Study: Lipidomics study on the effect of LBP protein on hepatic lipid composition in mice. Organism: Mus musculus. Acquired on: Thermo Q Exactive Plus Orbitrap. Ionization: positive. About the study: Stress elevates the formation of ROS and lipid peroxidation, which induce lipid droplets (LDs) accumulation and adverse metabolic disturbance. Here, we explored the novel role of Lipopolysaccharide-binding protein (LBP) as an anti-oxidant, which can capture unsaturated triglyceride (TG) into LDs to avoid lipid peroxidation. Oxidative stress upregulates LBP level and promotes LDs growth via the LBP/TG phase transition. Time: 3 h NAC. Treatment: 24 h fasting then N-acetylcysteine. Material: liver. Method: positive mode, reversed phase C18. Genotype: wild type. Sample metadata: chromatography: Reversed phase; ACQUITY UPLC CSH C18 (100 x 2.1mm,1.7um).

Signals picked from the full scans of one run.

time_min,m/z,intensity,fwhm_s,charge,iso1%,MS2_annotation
8.67,1546.0815,9.5e7,9,1,93,
8.71,764.5213,1.7e9,6,1,49,PE 38:6; C43H74NO8P [M+H]+
8.71,1528.0346,1.9e8,5,1,98,
8.71,623.5029,3.0e7,6,1,43,C41H68O5 [M+H-H2O]+
8.73,808.5828,1.3e9,6,1,51,
8.73,1590.1438,4.9e7,6,1,101,
8.73,1572.0969,4.0e7,5,1,104,
8.73,820.5827,3.3e7,5,1,55,C47H82NO8P [M+H]+
8.73,1616.1587,2.4e7,4,1,102,
8.73,202.1424,1.3e7,6,-,-,
8.75,1554.0496,3.7e7,4,1,92,
8.77,790.5359,5.8e8,4,1,50,
8.77,1567.1460,2.9e7,6,1,56,
8.77,833.5869,1.8e7,6,-,-,
8.77,834.5968,1.7e7,6,1,55,
8.77,1580.0647,1.7e7,4,1,104,
8.77,577.5177,1.4e7,6,1,43,C37H69O4+
8.79,1549.0996,5.3e7,6,1,46,
8.79,1540.1284,3.1e7,7,1,105,
8.81,1522.0806,3.4e7,8,1,92,
8.83,758.5681,5.2e9,9,1,46,C42H81NO8P+
8.83,1516.1281,4.7e8,6,1,92,
8.88,705.5896,3.5e7,7,1,40,C39H82N2O6P+
8.88,700.5715,1.7e7,4,1,47,HexCer 34:1;O2; C40H77NO8 [M+H]+
8.88,835.6035,1.5e7,6,-,-,
8.90,820.5833,1.8e8,6,1,52,C47H82NO8P [M+H]+
8.92,784.5831,1.5e9,6,1,49,
8.92,1542.1436,9.5e7,6,1,90,
8.94,1568.1580,3.1e7,5,1,83,
8.95,1498.0816,5.7e7,5,1,83,
8.95,1524.0961,4.0e7,8,1,82,
8.97,740.5214,1.4e9,5,1,46,PE 36:4; C41H74NO8P [M+H]+
8.97,1480.0348,1.2e8,5,1,92,
8.99,1194.8164,9.2e7,5,1,80,
8.99,792.5876,5.2e7,7,1,56,PC O-38:6; C46H82NO7P [M+H]+
8.99,599.5031,2.4e7,7,1,43,
9.03,720.5528,6.4e7,6,1,46,C39H79NO8P+
9.03,717.5897,6.4e7,6,1,47,C40H81N2O6P [M+H]+
9.03,812.5416,3.9e7,34,1,53,
9.03,1506.0495,3.4e7,9,1,93,
9.05,796.5830,8.4e7,7,1,53,C45H83NO8P+
9.05,818.6033,5.0e7,6,1,55,
9.07,766.5363,1.1e9,6,1,49,
9.07,808.5828,4.7e8,9,1,51,
9.07,1532.0648,7.4e7,5,1,84,
9.07,625.5185,1.7e7,6,1,49,C41H70O5 [M+H-H2O]+
9.07,603.5340,1.5e7,6,1,44,C39H71O4+
9.07,1574.1125,1.4e7,6,1,91,
9.10,753.6124,4.0e7,5,1,45,
9.10,1550.1132,1.9e7,7,1,100,
9.11,766.5725,1.7e8,5,1,47,C44H81NO7P+
9.11,792.5473,1.8e7,6,-,-,
9.11,1569.1619,1.5e7,6,1,59,
9.13,1482.0501,2.6e7,6,1,79,
9.15,746.5685,8.7e7,7,1,48,C41H80NO8P [M+H]+
9.15,1500.0961,2.1e7,6,1,82,
9.17,716.5213,1.1e9,6,1,44,PE 34:2; C39H74NO8P [M+H]+
9.17,748.5264,1.9e8,6,1,49,
9.17,1432.0351,7.9e7,4,1,88,
9.17,575.5021,2.9e7,6,1,50,
9.17,1464.0379,2.4e7,4,1,85,
9.18,792.5882,2.7e7,9,-,-,PC O-38:6; C46H82NO7P [M+H]+
9.20,1512.0972,1.3e7,5,1,97,
9.20,1494.0503,1.3e7,5,1,80,
9.22,796.5832,8.0e8,6,1,50,C45H83NO8P+
9.22,778.5368,1.9e8,5,1,50,PE 39:6; C44H76NO8P [M+H]+
9.23,524.5028,1.3e7,5,1,34,C33H65NO3 [M+H]+
9.25,742.5369,5.9e8,6,1,44,PE 36:3; C41H76NO8P [M+H]+
9.25,774.5418,6.2e7,7,1,56,C45H77NO7P+
9.25,822.5986,3.6e7,7,1,59,C47H85NO8P+
9.25,1458.0499,1.7e7,6,1,95,
9.27,1484.0643,2.2e7,5,1,73,
9.29,706.5399,3.5e7,5,1,47,
9.30,806.5675,6.4e7,28,1,49,
9.32,768.5881,4.8e8,6,1,46,C44H83NO7P+
9.34,742.5724,1.7e7,5,1,42,
9.35,766.5370,2.1e8,7,1,48,
9.35,750.5417,2.3e7,6,1,49,
9.35,632.5246,1.6e7,5,1,38,DG 36:5; C39H66O5 [M+NH4]+
9.37,794.6037,3.8e8,4,1,49,C46H84NO7P [M+H]+
9.39,772.5834,7.5e8,4,1,48,C43H82NO8P [M+H]+
9.41,1606.1754,2.8e7,4,1,83,
9.41,734.5689,1.4e7,5,1,49,
9.46,834.5989,4.7e9,10,1,53,C48H84NO8P [M+H]+
9.46,1668.1905,2.2e8,6,1,107,
9.46,208.6464,5.2e7,10,2,15,
9.46,208.6527,3.2e7,10,2,14,
9.46,208.8971,2.6e7,10,-,-,
9.46,208.9035,1.7e7,10,-,-,
9.49,860.6131,1.7e7,7,1,61,
9.51,1558.1174,3.2e7,5,1,111,
9.51,632.5244,2.7e7,5,1,42,DG 36:5; C39H66O5 [M+NH4]+
9.53,724.5262,3.4e8,5,1,46,C41H75NO7P+
9.53,744.5886,5.0e7,6,1,43,
9.55,754.5366,1.5e8,5,1,47,PE 37:4; C42H76NO8P [M+H]+
9.55,682.5400,1.2e8,5,1,50,DG 40:8; C43H68O5 [M+NH4]+
9.55,782.5676,3.3e7,15,1,50,
9.55,924.5932,1.5e7,5,1,56,
9.55,807.5718,1.3e7,11,-,-,
9.56,750.5418,9.1e7,9,1,46,C43H77NO7P+
9.56,768.5510,1.8e7,5,1,47,
9.58,1568.1602,5.6e7,5,1,100,
9.58,770.6043,2.5e7,6,1,47,
9.60,734.5682,2.3e9,5,1,44,
9.60,1468.1280,8.4e7,5,1,89,
9.61,731.6057,6.8e8,7,1,46,C41H84N2O6P+
9.61,1465.1659,2.2e7,5,1,88,
9.63,792.5519,2.1e7,12,-,-,PE 40:6; C45H78NO8P [M+H]+
9.65,1494.1434,5.2e7,7,1,99,
9.65,1491.1820,1.3e7,6,1,84,
9.67,1594.1753,1.5e7,7,1,99,
9.67,820.5841,1.3e7,6,-,-,C47H83NO8P+
9.69,760.5837,4.1e9,7,1,48,C42H82NO8P [M+H]+
9.69,1520.1600,2.4e8,6,1,89,
9.75,1570.1754,1.5e8,4,1,97,
9.78,810.5991,4.5e9,10,1,50,C46H84NO8P [M+H]+
9.78,1620.1907,2.6e8,7,1,103,
9.78,202.6526,3.2e7,8,2,13,
9.78,202.8971,2.4e7,8,-,-,
9.78,202.9032,1.5e7,10,-,-,
9.78,202.6465,4.6e7,8,2,14,
9.80,811.5121,1.3e7,7,1,34,
9.83,1602.1442,9.7e7,7,1,101,
9.84,1584.0974,1.0e8,5,1,110,
9.84,836.6138,8.3e7,9,1,57,
9.86,792.5524,1.4e9,7,1,51,C45H79NO8P+
9.86,651.5340,1.9e7,7,1,44,C43H72O5 [M+H-H2O]+
9.87,538.5184,8.5e7,5,1,41,Cer 34:1;O2; C34H67NO3 [M+H]+
9.87,520.5079,5.7e7,5,1,36,Cer 34:1;O2; C34H67NO3 [M+H-H2O]+
9.89,658.5400,6.9e7,5,1,44,DG 38:6; C41H68O5 [M+NH4]+
9.89,758.5685,2.4e7,6,1,50,C42H81NO8P+
9.89,900.5950,1.4e7,5,1,52,
9.89,782.5685,1.3e7,6,-,-,
9.93,1596.1905,6.4e7,5,1,99,
9.93,818.6040,3.0e7,4,1,54,PC O-40:7; C48H84NO7P [M+H]+
9.95,1578.1431,3.5e7,7,1,107,
9.98,786.5994,5.1e9,10,1,49,C44H85NO8P+
9.98,1572.1908,3.1e8,7,1,99,
10.02,663.4533,4.6e7,7,1,49,
10.02,680.4791,1.7e7,8,1,53,
10.04,848.6145,3.6e7,5,1,55,C49H86NO8P [M+H]+
10.04,808.5801,1.7e7,12,1,39,
10.06,1504.1298,1.4e7,5,1,88,
10.08,718.5375,1.2e8,5,1,43,PE 34:1; C39H76NO8P [M+H]+
10.08,733.6211,4.9e7,7,1,47,C41H85N2O6P [M+H]+
10.09,1554.1442,5.1e7,6,1,97,
10.09,1486.0811,1.3e7,5,1,81,
10.15,820.6193,3.0e7,8,1,55,C48H86NO7P [M+H]+
10.15,796.6193,3.0e7,8,1,53,
10.17,768.5523,2.2e9,10,1,48,
10.17,718.5737,2.5e7,10,1,43,C40H80NO7P [M+H]+
10.17,568.5651,2.5e7,6,1,39,C36H74NO3+
10.19,1536.0966,2.7e8,8,1,101,
10.19,627.5343,3.8e7,10,1,41,
10.20,634.5396,1.9e8,6,1,42,
10.20,794.5669,6.6e7,5,1,57,PE 40:5; C45H80NO8P [M+H]+
10.20,1562.1104,1.6e7,5,1,97,
10.22,748.5840,5.4e7,6,1,44,C41H82NO8P [M+H]+
10.24,836.6135,3.4e8,5,1,54,
10.24,745.6200,6.7e7,5,1,52,C42H85N2O6P [M+H]+
10.24,822.6343,2.3e7,5,1,49,C48H88NO7P [M+H]+
10.25,1580.1590,2.3e7,5,1,103,
10.27,812.6139,1.1e9,6,1,50,C46H87NO8P+
10.29,794.6043,5.1e7,6,1,58,
10.29,540.5339,2.8e7,5,1,41,
10.31,774.5989,1.7e8,7,1,48,
10.31,1512.0975,4.0e7,6,1,85,
10.32,776.5576,1.5e8,6,1,47,C45H79NO7P+
10.34,744.5528,1.1e9,6,1,47,
10.34,1488.0977,7.3e7,5,1,90,
10.34,603.5344,2.5e7,6,1,37,C39H71O4+
10.34,1520.1007,1.7e7,5,1,100,
10.36,720.5895,1.9e8,7,1,43,C40H83NO7P+
10.36,824.6145,1.7e8,6,1,54,C47H86NO8P [M+H]+
10.36,752.5575,1.0e8,6,1,46,
10.40,746.6041,3.0e8,7,1,48,
10.42,806.5683,6.7e7,8,1,52,C46H81NO8P+
10.42,758.5684,4.4e7,38,1,51,C42H81NO8P+
10.42,834.5987,4.3e7,31,1,51,C48H84NO8P [M+H]+
10.43,658.5399,2.8e8,6,1,45,DG 38:6; C41H68O5 [M+NH4]+
10.43,663.4952,2.0e7,5,1,45,
10.46,552.5340,1.7e7,5,1,40,Cer 35:1;O2; C35H69NO3 [M+H]+
10.48,796.6195,1.8e8,6,1,50,
10.50,684.5553,1.6e8,7,1,47,DG 40:7; C43H70O5 [M+NH4]+
10.50,822.6351,2.2e7,6,1,53,C48H88NO7P [M+H]+
10.50,689.5111,1.4e7,7,1,49,C43H70NaO5+
10.52,778.5727,5.1e7,11,1,54,
10.52,754.5731,3.0e7,6,1,50,C43H81NO7P+
10.55,800.6145,2.4e8,7,1,50,C45H86NO8P [M+H]+
10.55,794.5679,1.8e8,7,1,50,PE 40:5; C45H80NO8P [M+H]+
10.57,780.5862,1.4e7,9,1,44,
10.59,838.6299,3.9e8,7,1,53,
10.59,862.6296,1.5e7,6,1,50,PC 42:6; C50H88NO8P [M+H]+
10.61,770.5678,1.6e8,6,1,48,PE 38:3; C43H80NO8P [M+H]+
10.61,575.4294,3.1e7,6,1,37,
10.63,684.2026,3.8e7,6,1,60,
10.66,752.5578,4.9e8,6,1,46,
10.66,702.5427,1.9e7,8,1,39,C39H76NO7P [M+H]+
10.66,1504.1080,1.6e7,4,1,96,
10.68,782.5678,6.8e7,7,1,48,
10.68,778.5730,4.1e7,7,1,50,
10.70,772.6196,8.6e7,6,1,50,C44H87NO7P+
10.70,301.2153,2.2e7,6,1,24,
10.76,762.5994,1.2e9,7,1,47,C42H85NO8P+
10.76,686.5714,4.1e7,6,1,42,DG 40:6; C43H72O5 [M+NH4]+
10.76,784.5804,2.7e7,8,1,47,
10.76,1524.1911,1.9e7,4,1,99,
10.78,785.6518,1.1e8,5,1,47,C45H90N2O6P+
10.78,1550.2054,1.7e7,7,1,89,
10.79,634.5400,1.4e8,5,1,43,
10.81,759.6366,3.8e8,6,1,48,SM 38:1;O2; C43H87N2O6P [M+H]+
10.83,660.5556,9.7e7,8,1,47,DG 38:5; C41H70O5 [M+NH4]+
10.85,754.5734,2.8e7,6,1,42,C43H81NO7P+
10.86,788.6149,2.2e9,8,1,49,C44H86NO8P [M+H]+
10.86,1576.2223,6.8e7,6,1,97,
10.88,728.5579,2.7e7,6,1,43,
10.88,864.6450,1.4e7,9,1,49,C50H90NO8P [M+H]+
10.90,796.5829,2.1e8,6,1,51,PE 40:4; C45H82NO8P [M+H]+
10.92,811.6666,6.2e8,6,1,53,
10.92,838.6300,3.0e7,7,1,50,
10.94,770.5671,1.6e7,6,1,43,
10.94,812.6093,1.4e7,25,-,-,C46H87NO8P+
10.97,785.6526,6.2e7,6,1,47,C45H89N2O6P [M+H]+
10.99,814.6301,2.6e8,6,1,52,C46H88NO8P [M+H]+
10.99,836.6112,1.4e7,7,1,51,
11.03,538.5189,1.3e7,5,1,37,
11.04,610.5398,6.0e8,5,1,41,
11.04,615.4949,1.3e8,5,1,40,
11.04,285.2207,7.0e7,5,1,22,C20H29O+
11.04,313.2730,3.5e7,5,1,21,
11.04,575.5021,3.1e7,6,1,44,C37H67O4+
11.04,631.4695,1.7e7,6,1,42,
11.06,566.5496,3.3e8,5,1,41,Cer 36:1;O2; C36H71NO3 [M+H]+
11.06,548.5392,1.7e8,5,1,40,C36H70NO2+
11.06,588.5320,4.7e7,5,1,41,
11.06,846.6355,4.1e7,7,1,58,
11.06,730.5737,1.4e7,6,1,45,
11.08,778.5731,1.6e7,6,1,45,C45H81NO7P+
11.10,720.5535,2.1e7,5,1,43,C39H79NO8P+
11.12,640.6226,2.4e7,5,1,41,C40H82NO4+
11.13,636.5557,1.2e9,6,1,43,DG 36:3; C39H70O5 [M+NH4]+
11.13,641.5102,1.8e8,6,1,42,
11.13,601.5185,4.5e7,6,1,47,C39H69O4+
11.13,337.2729,4.4e7,11,1,25,C21H37O3+
11.13,339.2886,4.1e7,6,1,22,
11.13,619.5293,3.8e7,6,1,41,
11.13,657.4851,2.1e7,7,1,45,
11.19,660.5553,1.3e7,7,-,-,DG 38:5; C41H70O5 [M+NH4]+
11.20,746.5684,1.9e8,6,1,46,
11.22,756.6334,1.6e7,5,1,50,HexCer 38:1;O2; C44H85NO8 [M+H]+
11.24,761.6518,2.1e7,6,1,49,C43H89N2O6P [M+H]+
11.24,618.5819,1.5e7,6,1,41,Cer 40:3;O2; C40H75NO3 [M+H]+
11.25,662.5715,2.5e7,7,1,46,DG 38:4; C41H72O5 [M+NH4]+
11.25,686.5715,1.9e7,7,1,51,C43H72O5 [M+NH4]+
11.27,848.6509,5.8e7,6,1,53,
11.27,824.6511,2.1e7,8,1,50,C48H90NO7P [M+H]+
11.31,772.5842,1.7e7,7,1,44,
11.33,799.6674,1.9e8,7,1,52,C46H92N2O6P+
11.33,831.6929,3.4e7,7,1,54,
11.33,813.6823,3.1e7,7,1,50,SM 42:2;O2; C47H93N2O6P [M+H]+
11.33,776.6152,2.0e7,7,1,48,PC 35:0; C43H86NO8P [M+H]+
11.33,821.6490,1.6e7,6,-,-,C46H91N2O6P [M+Na]+
11.39,773.6518,1.4e8,7,1,49,C44H90N2O6P+
11.39,805.6773,2.1e7,7,1,53,
11.39,795.6344,1.4e7,6,1,43,
11.41,822.6348,4.6e7,6,1,52,PC O-40:5; C48H88NO7P [M+H]+
11.41,802.6307,3.5e7,11,1,47,PC 37:1; C45H88NO8P [M+H]+
11.45,780.5886,1.0e8,6,1,50,C45H83NO7P+
11.45,804.5885,1.0e8,6,1,51,C47H83NO7P+
11.45,866.6614,2.7e7,6,1,52,
11.49,596.5969,1.1e8,6,1,41,C38H78NO3+
11.49,748.6203,8.6e7,7,1,46,C42H86NO7P [M+H]+
11.49,568.5652,4.2e7,6,1,40,Cer 36:0;O2; C36H73NO3 [M+H]+
11.57,774.6348,2.3e7,9,1,57,C44H88NO7P [M+H]+
11.59,686.5714,2.2e8,5,1,46,DG 40:6; C43H72O5 [M+NH4]+
11.59,691.5262,5.2e7,7,1,47,
11.59,714.6030,2.1e7,5,1,49,
11.61,824.6511,5.7e7,8,1,50,C48H90NO7P [M+H]+
11.63,806.6043,2.6e7,8,1,52,C47H85NO7P+
11.63,782.6044,2.2e7,6,1,53,C45H85NO7P+
11.65,580.5652,2.4e7,6,1,42,Cer 37:1;O2; C37H73NO3 [M+H]+
11.67,758.2207,4.6e7,5,1,74,
11.67,688.5832,3.6e7,10,1,45,
11.67,693.5409,1.3e7,7,1,46,
11.77,780.5887,6.8e7,6,1,50,C45H83NO7P+
11.77,603.4611,3.7e7,6,1,39,
11.77,730.5737,1.3e7,7,1,44,
11.80,800.6510,2.7e7,6,1,48,PC O-38:2; C46H90NO7P [M+H]+
11.82,835.6643,5.5e7,9,1,54,C47H93N2NaO6P+
11.84,790.6310,7.1e7,7,1,50,C44H89NO8P+
11.84,972.7326,1.8e7,6,1,57,C54H101NO13 [M+H]+
11.86,813.6829,2.8e9,7,1,53,C47H93N2O6P [M+H]+
11.86,1626.3585,7.4e7,6,1,105,
11.86,816.6452,3.7e7,9,1,49,PC 38:1; C46H90NO8P [M+H]+
11.86,203.4176,3.3e7,7,2,15,
11.86,203.6682,1.8e7,7,-,-,
11.88,203.4237,1.8e7,7,2,13,
11.92,1600.3435,2.0e7,6,1,109,
11.92,946.7173,1.4e7,6,1,58,C52H99NO13 [M+H]+
11.93,787.6674,1.5e9,7,1,52,
11.95,662.5711,4.6e8,6,1,44,DG 38:4; C41H72O5 [M+NH4]+
11.95,341.3042,2.1e7,6,1,24,
11.95,645.5449,1.9e7,6,1,45,C41H72O5 [M+H]+
11.97,612.5559,6.0e7,7,1,41,DG 34:1; C37H70O5 [M+NH4]+
11.97,809.6498,2.5e7,13,1,51,
11.97,782.6052,1.7e7,7,1,49,C45H85NO7P+
11.97,667.5268,1.7e7,13,1,41,C41H72NaO5+
12.03,339.2886,3.2e7,6,1,24,C21H39O3+
12.05,638.5714,3.4e8,6,1,42,DG 36:2; C39H72O5 [M+NH4]+
12.05,603.5341,1.8e7,6,1,42,C39H71O4+
12.19,638.5716,4.6e8,6,1,42,DG 36:2; C39H72O5 [M+NH4]+
12.19,643.5261,1.2e8,6,1,43,
12.19,664.5868,6.7e7,7,1,47,DG 38:3; C41H74O5 [M+NH4]+
12.19,620.5975,5.0e7,6,1,43,
12.19,269.2259,2.7e7,5,1,23,
12.19,566.5498,2.2e7,6,1,43,C36H72NO3+
12.19,341.3043,2.2e7,6,1,23,C21H41O3+
12.19,659.5010,2.1e7,6,1,37,
12.19,603.5343,2.0e7,7,1,42,C39H71O4+
12.19,337.2730,1.9e7,7,1,21,C21H37O3+
12.19,602.5868,1.8e7,6,1,49,Cer 40:2;O2; C40H77NO3 [M+H-H2O]+
12.21,774.5998,2.2e7,6,1,52,C43H85NO8P+
12.23,594.5813,1.3e8,6,1,43,
12.23,576.5703,5.9e7,6,1,41,
12.23,616.5639,2.1e7,6,1,40,
12.25,463.4475,1.8e7,6,1,29,
12.26,810.6807,1.1e8,6,1,55,HexCer 42:2;O2; C48H91NO8 [M+H]+
12.26,832.6620,2.3e7,6,1,56,
12.26,792.6697,2.0e7,6,1,50,
12.28,815.6978,1.8e8,5,1,52,C47H95N2O6P [M+H]+
12.32,646.6128,2.9e8,6,1,46,Cer 42:3;O2; C42H79NO3 [M+H]+
12.32,628.6022,1.0e8,6,1,44,C42H78NO2+
12.32,784.6651,8.0e7,6,1,53,HexCer 40:1;O2; C46H89NO8 [M+H]+
12.32,668.5948,3.8e7,8,1,48,C42H79NNaO3+
12.32,747.7332,1.5e7,7,1,53,
12.34,789.6829,6.6e7,7,1,50,C45H93N2O6P [M+H]+
12.34,806.6466,1.4e7,7,1,49,
12.34,766.6544,1.4e7,6,1,52,C46H89NO8 [M+H-H2O]+
12.36,620.5975,3.5e7,6,1,44,Cer 40:2;O2; C40H77NO3 [M+H]+
12.42,269.2258,1.2e8,9,1,21,
12.42,827.6981,7.6e7,7,1,55,
12.44,664.5871,1.8e7,6,1,51,
12.46,823.6643,4.9e7,11,-,-,
12.46,833.7083,3.3e7,6,1,51,
12.48,801.6831,1.3e9,6,1,51,
12.48,1602.3591,2.7e7,6,1,105,
12.48,200.4176,1.5e7,6,2,14,
12.54,824.6678,2.4e7,11,-,-,
12.56,776.6518,1.7e7,8,1,52,C44H90NO7P [M+H]+
12.61,832.2386,2.6e7,6,1,80,
12.63,269.2258,3.1e8,5,1,22,
12.67,666.6391,1.8e7,6,1,49,C42H84NO4+
12.71,634.6127,4.7e7,7,1,45,Cer 41:2;O2; C41H79NO3 [M+H]+
12.71,648.6283,1.6e7,7,1,48,
12.73,656.5947,1.7e7,7,1,44,C41H79NNaO3+
12.73,616.6023,1.7e7,7,1,46,C41H78NO2+
12.78,624.6284,5.8e7,7,1,44,
12.78,608.5972,2.9e7,6,1,43,Cer 39:1;O2; C39H77NO3 [M+H]+
12.78,630.5791,1.5e7,6,1,43,
12.80,267.2102,1.3e7,8,1,21,
12.84,631.4930,1.5e7,6,1,42,
12.86,798.6806,8.7e7,5,1,53,HexCer 41:1;O2; C47H91NO8 [M+H]+
12.86,820.6618,2.2e7,6,1,52,
12.86,780.6698,1.5e7,5,1,51,
12.89,647.4582,5.4e8,7,1,47,
12.89,803.6983,5.8e7,5,1,48,
12.91,634.6132,4.5e7,6,1,45,
12.91,841.7137,3.9e7,7,1,54,C49H98N2O6P+
12.91,616.6024,1.5e7,5,1,50,C41H78NO2+
12.93,974.7489,3.7e7,6,1,58,Hex2Cer 42:1;O2; C54H103NO13 [M+H]+
12.95,619.5266,4.8e7,6,1,41,
12.95,614.5716,2.3e7,5,1,40,DG 34:0; C37H72O5 [M+NH4]+
12.95,579.5336,1.5e7,5,1,40,
12.97,269.2258,4.2e7,7,1,21,
13.01,815.6987,2.0e9,6,1,53,C47H96N2O6P+
13.01,837.6799,5.8e7,12,1,55,
13.01,1630.3906,3.3e7,6,1,109,
13.01,203.9215,2.3e7,7,2,14,
13.03,744.5914,1.5e8,7,1,53,
13.03,727.5654,5.3e7,7,1,56,
13.05,640.5870,2.9e7,6,1,41,DG 36:1; C39H74O5 [M+NH4]+
13.22,670.6099,4.9e7,9,1,48,
13.22,749.7481,4.8e7,6,1,54,
13.22,1318.2298,3.9e7,6,1,99,
13.22,735.7327,2.8e7,6,1,52,
13.24,648.6283,1.2e9,6,1,47,
13.24,630.6176,4.7e8,6,1,47,C42H80NO2+
13.24,1296.2482,7.8e7,6,1,93,C84H163N2O6+
13.30,1270.2332,1.7e7,6,1,90,
13.30,1292.2149,1.4e7,6,1,92,
13.32,622.6129,3.5e8,6,1,44,Cer 40:1;O2; C40H79NO3 [M+H]+
13.32,604.6021,1.5e8,6,1,42,Cer 40:1;O2; C40H79NO3 [M+H-H2O]+
13.32,644.5953,2.3e7,7,1,41,C40H79NNaO3+
13.32,723.7331,1.6e7,7,1,49,
13.32,1266.1996,1.5e7,5,1,93,
13.32,1244.2184,1.4e7,5,1,88,C80H159N2O6+
13.36,812.6960,1.2e8,6,1,55,HexCer 42:1;O2; C48H93NO8 [M+H]+
13.36,829.7142,3.4e7,7,1,53,
13.36,794.6855,2.1e7,6,1,51,C48H93NO8 [M+H-H2O]+
13.38,834.6776,2.2e7,6,1,57,
